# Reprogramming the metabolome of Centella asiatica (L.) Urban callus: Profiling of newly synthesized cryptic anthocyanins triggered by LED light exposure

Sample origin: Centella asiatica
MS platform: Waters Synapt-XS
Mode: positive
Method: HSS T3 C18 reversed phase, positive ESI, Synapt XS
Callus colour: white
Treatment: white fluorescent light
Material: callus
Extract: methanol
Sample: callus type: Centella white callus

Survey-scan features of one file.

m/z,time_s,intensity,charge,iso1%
279.114,3,2.6e3,-,-
242.018,40,1.3e4,-,-
244.016,40,4.3e3,1,19
423.986,40,1.1e3,-,-
425.983,40,9.2e2,-,-
265.035,41,5.9e4,1,29
151.046,41,5.2e4,1,17
224.004,41,1.0e4,-,-
243.019,41,4.3e3,-,-
192.077,41,3.4e3,-,-
225.005,41,3.0e3,-,-
439.965,41,1.2e3,-,-
110.016,41,1.4e4,1,15
226.002,41,2.7e3,-,-
269.033,41,1.1e3,-,-
353.972,41,9.0e2,-,-
395.003,42,9.5e2,-,-
371.983,42,9.2e2,-,-
193.078,42,8.7e2,-,-
185.038,42,3.6e3,-,-
257.996,43,1.4e4,-,-
259.995,43,1.9e3,-,-
216.966,43,1.2e3,-,-
234.979,43,9.2e2,1,21
239.983,43,2.0e4,1,15
255.962,43,8.2e3,1,6
154.016,43,1.3e3,-,-
281.014,43,2.9e4,1,17
167.026,43,2.5e4,1,5
208.056,43,5.7e3,-,-
273.976,43,4.3e3,1,8
426.961,43,9.5e2,-,-
387.964,43,9.1e2,1,28
385.929,43,8.6e2,-,-
296.993,43,7.9e3,1,12
125.996,43,7.6e3,1,3
258.998,43,2.2e3,-,-
232.945,43,8.6e2,-,-
295.991,44,3.2e3,-,-
369.950,44,1.7e3,-,-
311.970,44,1.5e3,-,-
410.982,44,1.5e3,1,27
270.938,44,9.5e2,-,-
182.002,44,2.3e3,-,-
214.933,44,1.0e3,-,-
142.109,44,2.8e3,1,13
175.132,44,9.6e4,1,5
156.089,44,5.1e3,1,7
147.125,44,1.3e3,-,-
146.177,44,9.3e2,-,-
281.070,45,8.9e2,-,-
320.891,45,9.7e2,-,-
164.087,46,4.3e3,1,9
212.859,46,2.9e3,-,-
197.116,46,2.6e3,-,-
196.884,46,1.4e3,-,-
219.099,46,8.8e2,-,-
426.855,46,1.3e3,-,-
342.886,46,1.2e3,-,-
510.823,46,1.0e3,-,-
242.944,46,9.6e2,-,-
274.895,47,6.0e3,1,4
235.074,47,4.3e3,-,-
258.919,47,3.0e3,-,-
206.901,47,2.6e3,-,-
190.926,47,1.9e3,-,-
358.862,47,1.5e3,-,-
442.830,47,1.2e3,-,-
319.042,47,1.1e3,-,-
335.017,47,1.0e3,-,-
403.007,47,8.5e2,1,16
213.091,47,1.2e4,1,7
251.049,47,7.8e3,-,-
189.174,47,5.2e3,1,11
174.909,47,1.3e3,-,-
338.210,47,1.2e3,-,-
280.860,47,1.0e3,-,-
232.006,47,9.1e2,-,-
212.867,47,5.4e3,-,-
196.892,47,2.6e3,-,-
253.049,47,1.2e3,1,9
214.867,47,1.1e3,-,-
364.826,47,1.1e3,-,-
290.869,47,4.7e3,-,-
292.868,47,1.2e3,-,-
223.005,48,8.3e3,-,-
225.003,48,8.9e2,-,-
207.030,49,3.9e3,1,10
185.047,49,1.5e4,1,5
243.202,49,9.4e3,1,11
189.149,49,2.4e3,-,-
104.114,49,1.2e3,-,-
169.071,49,2.3e3,-,-
214.076,49,4.6e3,-,-
203.166,49,1.1e3,-,-
147.088,49,9.3e3,-,-
455.151,49,2.8e3,-,-
159.089,49,1.8e3,-,-
156.088,49,8.8e2,-,-
148.072,50,3.7e3,-,-
176.119,50,2.8e3,-,-
213.100,50,1.5e3,-,-
229.076,50,6.9e3,1,9
286.113,50,4.3e3,1,15
219.044,50,3.8e3,1,5
203.068,50,3.0e3,1,9
249.058,50,8.4e2,-,-
191.117,50,7.6e4,1,7
174.089,50,2.2e3,1,8
432.204,51,3.8e3,1,13
490.214,51,2.2e3,1,18
462.218,51,9.2e2,1,28
446.222,51,1.5e3,1,23
325.137,51,3.6e3,1,13
342.165,51,1.1e3,-,-
289.115,51,1.1e3,1,21
543.174,52,5.5e3,1,21
527.198,52,1.5e3,-,-
363.095,52,1.3e3,-,-
522.242,52,1.2e3,1,26
705.240,52,1.1e3,1,33
525.162,52,9.8e2,1,24
476.232,52,3.8e3,1,16
458.223,52,4.3e3,1,19
238.110,52,3.2e3,-,-
186.090,53,1.8e3,-,-
229.136,53,1.2e3,-,-
348.096,53,1.1e3,-,-
360.176,53,1.6e4,1,12
204.102,53,6.7e3,1,9
404.207,53,3.4e3,-,-
291.152,53,1.8e3,1,11
222.115,53,1.6e3,-,-
384.112,53,1.1e3,-,-
219.114,53,3.4e3,-,-
176.114,53,2.4e3,-,-
707.273,53,1.6e3,1,22
260.074,53,3.5e3,-,-
277.125,53,2.7e3,-,-
244.097,53,1.0e3,-,-
330.117,53,9.4e2,-,-
723.253,53,8.5e2,1,27
381.109,54,1.9e5,1,8
365.134,54,4.9e4,1,10
146.104,54,7.9e3,-,-
351.095,54,1.5e3,1,15
175.132,54,1.2e4,-,-
478.195,54,4.6e3,1,17
448.197,54,9.6e2,1,19
349.161,54,3.6e3,1,15
203.119,54,2.2e3,-,-
263.036,54,1.4e3,-,-
205.134,55,2.4e3,1,12
275.156,55,1.6e3,-,-
454.183,55,1.6e3,-,-
337.116,55,1.3e3,1,19
305.051,55,1.3e4,1,11
174.100,55,6.2e3,-,-
332.160,55,4.0e3,1,17
284.119,55,2.8e3,1,9
289.075,55,2.4e3,-,-
321.081,55,1.0e3,-,-
219.150,55,9.4e2,-,-
233.131,55,1.8e4,1,9
308.114,55,1.6e4,1,12
210.078,55,1.5e3,-,-
467.115,55,1.1e3,-,-
175.124,55,1.2e4,1,9
384.178,55,3.4e3,1,22
226.172,55,2.8e3,-,-
310.127,55,1.2e3,-,-
192.103,55,1.2e3,-,-
346.075,55,8.4e2,-,-
235.136,56,2.6e4,1,12
172.073,56,4.4e3,-,-
182.095,56,1.1e4,1,11
460.237,56,8.2e3,1,20
254.180,56,8.1e3,1,11
158.102,56,3.4e3,-,-
524.237,56,1.6e3,1,23
165.067,56,1.2e3,-,-
374.138,56,1.0e3,1,21
148.053,56,8.8e2,-,-
215.033,56,1.3e4,1,7
241.173,56,4.1e3,1,14
229.172,56,3.5e3,1,14
148.057,56,9.1e2,-,-
231.008,56,3.2e4,1,6
393.108,57,9.0e2,-,-
286.113,57,8.8e2,-,-
474.254,57,1.3e3,1,27
611.109,57,1.1e3,1,28
268.968,57,9.4e2,-,-
611.104,60,1.0e3,1,27
156.089,62,9.6e2,-,-
361.180,63,1.1e3,-,-
362.124,65,9.8e2,-,-
361.183,69,8.6e2,-,-
348.096,72,1.5e3,1,13
224.146,73,1.5e3,-,-
